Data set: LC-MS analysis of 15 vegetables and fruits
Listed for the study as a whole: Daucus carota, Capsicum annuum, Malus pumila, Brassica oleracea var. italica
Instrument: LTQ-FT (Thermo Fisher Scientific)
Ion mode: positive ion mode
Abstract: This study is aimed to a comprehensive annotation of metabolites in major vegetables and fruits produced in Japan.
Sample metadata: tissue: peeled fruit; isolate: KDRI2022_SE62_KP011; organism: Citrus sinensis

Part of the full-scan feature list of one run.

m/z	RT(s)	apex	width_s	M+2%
546.254	2678	7.6e4	24	-
401.123	2678	6.3e4	18	-
651.150	2678	6.2e4	24	-
619.143	2678	6.1e4	21	-
613.690	2678	5.9e4	29	-
1215.298	2678	5.3e4	21	-
520.277	2678	5.0e4	29	-
116.240	2678	4.9e4	14	-
580.902	2678	4.5e4	18	-
580.935	2678	4.5e4	21	-
580.967	2678	4.0e4	21	-
615.230	2678	3.5e4	21	-
460.730	2678	3.5e4	30	-
611.609	2678	2.7e4	33	-
582.323	2678	2.0e4	24	-
676.132	2681	1.2e5	29	-
518.227	2681	6.4e4	17	-
464.127	2681	6.4e4	38	-
562.951	2681	4.1e4	21	-
659.270	2688	5.2e4	20	-
603.280	2690	8.3e4	12	-
645.275	2690	6.6e4	13	-
409.187	2690	4.4e4	35	-
617.244	2694	7.2e4	21	-
465.232	2699	7.0e4	18	-
361.126	2699	5.7e4	15	-
473.201	2699	5.2e4	18	-
411.113	2699	4.5e4	21	-
345.152	2704	1.1e5	18	-
393.102	2704	9.2e4	38	-
609.144	2709	9.9e4	17	-
875.367	2709	7.3e4	16	-
306.170	2709	7.0e4	33	-
470.237	2709	6.9e4	17	-
288.159	2709	4.2e4	16	-
488.247	2709	3.4e4	21	-
542.261	2712	4.4e4	16	-
377.143	2716	3.3e4	17	-
417.135	2716	3.2e4	21	-
512.231	2716	1.8e4	40	-
207.159	2716	1.3e4	26	-
519.112	2720	1.2e5	18	-
993.284	2720	7.9e4	14	-
440.215	2720	2.5e4	18	-
765.200	2725	9.3e4	23	-
209.117	2725	5.0e4	24	-
325.114	2725	1.6e4	46	-
393.201	2730	1.2e5	19	-
429.228	2730	1.1e5	19	-
653.280	2730	1.1e5	19	-
436.218	2730	8.2e4	19	-
580.167	2735	1.2e5	19	-
354.176	2735	1.1e5	19	-
387.092	2735	9.4e4	22	-
545.128	2735	7.3e4	22	-
1153.499	2735	7.1e4	14	-
518.260	2735	6.4e4	19	-
319.139	2735	6.0e4	19	-
533.128	2740	1.1e5	18	-
546.291	2740	5.3e4	21	-
471.205	2740	4.7e4	15	-
653.207	2755	1.0e5	17	-
612.371	2755	9.1e4	28	-
612.075	2755	9.0e4	25	-
611.987	2755	8.0e4	19	-
627.181	2755	7.1e4	20	-
610.493	2755	4.2e4	21	-
612.879	2755	2.8e4	22	-
674.481	2758	1.2e5	25	-
751.768	2758	1.1e5	17	-
929.274	2758	1.1e5	19	-
610.923	2758	1.1e5	22	-
122.242	2758	1.1e5	25	-
413.123	2758	1.1e5	17	-
610.979	2758	1.1e5	25	-
611.443	2758	1.0e5	25	-
670.709	2758	9.0e4	28	-
562.953	2758	7.4e4	36	-
613.111	2758	6.8e4	22	-
634.191	2758	5.1e4	34	-
610.385	2758	4.5e4	21	-
615.791	2762	1.2e5	25	-
847.060	2762	9.1e4	28	-
471.187	2762	8.7e4	12	-
610.886	2762	7.9e4	25	-
562.068	2762	7.4e4	33	-
612.479	2762	6.3e4	19	-
749.415	2762	6.3e4	34	-
610.456	2762	5.2e4	21	-
610.313	2762	2.7e4	25	-
345.097	2765	1.2e5	22	-
967.421	2765	1.1e5	36	-
612.552	2765	6.0e4	17	-
662.302	2768	9.9e4	12	-
935.269	2768	6.6e4	25	-
426.198	2768	5.7e4	18	-
630.176	2770	1.2e5	31	-
706.143	2770	1.0e5	37	-
681.159	2773	7.2e4	14	-
710.104	2773	4.4e4	12	-
634.272	2776	1.2e5	20	-
461.165	2782	4.9e4	16	-
409.169	2782	3.3e4	16	-
410.201	2782	3.2e4	12	-
655.198	2782	1.7e4	21	-
565.154	2785	9.4e4	18	-
680.276	2785	5.9e4	16	-
511.181	2785	3.7e4	18	-
643.258	2785	3.4e4	21	-
479.175	2785	3.2e4	13	-
434.273	2785	1.7e4	16	-
563.140	2788	1.1e5	26	-
369.202	2788	4.1e4	16	-
512.228	2788	3.8e4	21	-
334.165	2788	3.4e4	21	-
580.168	2788	1.6e4	31	-
754.290	2792	1.1e5	24	-
471.202	2792	1.0e5	24	32
436.218	2792	1.6e4	26	-
675.290	2798	6.2e4	18	-
199.029	2798	8.3e3	18	-
397.220	2803	6.0e4	17	-
531.242	2803	1.4e4	14	-
957.486	2806	1.2e5	9	-
619.259	2806	1.0e5	22	-
919.471	2806	9.6e4	9	-
614.309	2806	6.1e4	32	-
611.601	2806	1.1e4	39	-
581.186	2809	1.2e5	17	11
315.180	2809	1.2e5	13	-
334.194	2809	9.0e4	13	-
597.278	2809	7.5e4	13	-
416.264	2809	7.4e4	13	-
351.220	2809	7.2e4	13	-
393.188	2809	5.6e4	13	-
209.154	2809	4.8e4	13	-
409.162	2809	3.9e4	13	-
500.221	2809	2.7e4	33	-
391.284	2809	2.6e4	608	-
403.155	2809	2.6e4	36	-
751.780	2809	1.7e4	31	-
687.356	2811	9.7e4	17	-
725.372	2811	9.4e4	13	-
373.223	2811	5.3e4	11	-
378.248	2811	5.2e4	13	-
593.149	2811	4.4e4	26	-
559.275	2814	1.0e5	35	-
505.242	2814	9.6e4	17	-
609.143	2816	6.7e4	14	-
520.276	2820	4.8e4	23	-
485.238	2820	3.1e4	26	-
639.225	2823	3.7e4	26	-
434.273	2823	2.4e4	33	-
387.164	2823	2.3e4	16	-
439.229	2823	2.0e4	25	-
230.102	2823	1.1e4	25	-
499.216	2827	1.0e5	36	-
634.270	2827	5.2e4	19	-
516.244	2827	2.1e4	15	-
578.249	2827	1.8e4	40	-
645.274	2832	9.5e4	26	-
371.146	2832	7.0e4	19	-
426.197	2832	7.0e4	19	-
378.248	2832	5.0e4	19	-
495.243	2832	3.4e4	14	-
431.151	2832	3.2e4	21	-
194.154	2832	3.1e4	19	-
749.418	2832	2.2e4	50	-
360.150	2832	1.9e4	19	-
409.168	2832	1.7e4	17	-
387.128	2835	5.6e4	17	-
583.201	2835	4.9e4	14	-
369.117	2835	2.9e4	13	-
599.175	2835	2.2e4	19	-
225.077	2835	1.1e4	22	-
388.160	2839	5.8e4	20	-
725.269	2839	4.3e4	13	-
950.395	2839	3.6e4	12	-
580.261	2839	2.8e4	20	-
495.149	2839	1.8e4	14	-
225.112	2839	1.5e4	13	-
195.088	2839	1.3e4	32	-
527.212	2842	5.0e4	16	-
721.271	2842	3.6e4	12	-
787.243	2844	1.0e5	12	-
465.103	2844	4.5e4	12	-
662.306	2844	2.6e4	20	-
675.289	2844	1.6e4	24	-
620.219	2844	1.5e4	17	-
629.274	2847	2.8e4	31	-
411.164	2847	1.7e4	14	-
446.201	2851	9.7e4	18	-
684.249	2851	8.9e4	17	-
307.102	2851	6.3e4	21	-
401.160	2851	2.2e4	21	-
667.226	2856	8.9e4	20	-
677.283	2856	7.1e4	24	-
753.188	2856	4.0e4	18	-
673.222	2859	1.2e5	48	-
735.281	2859	1.1e5	24	-
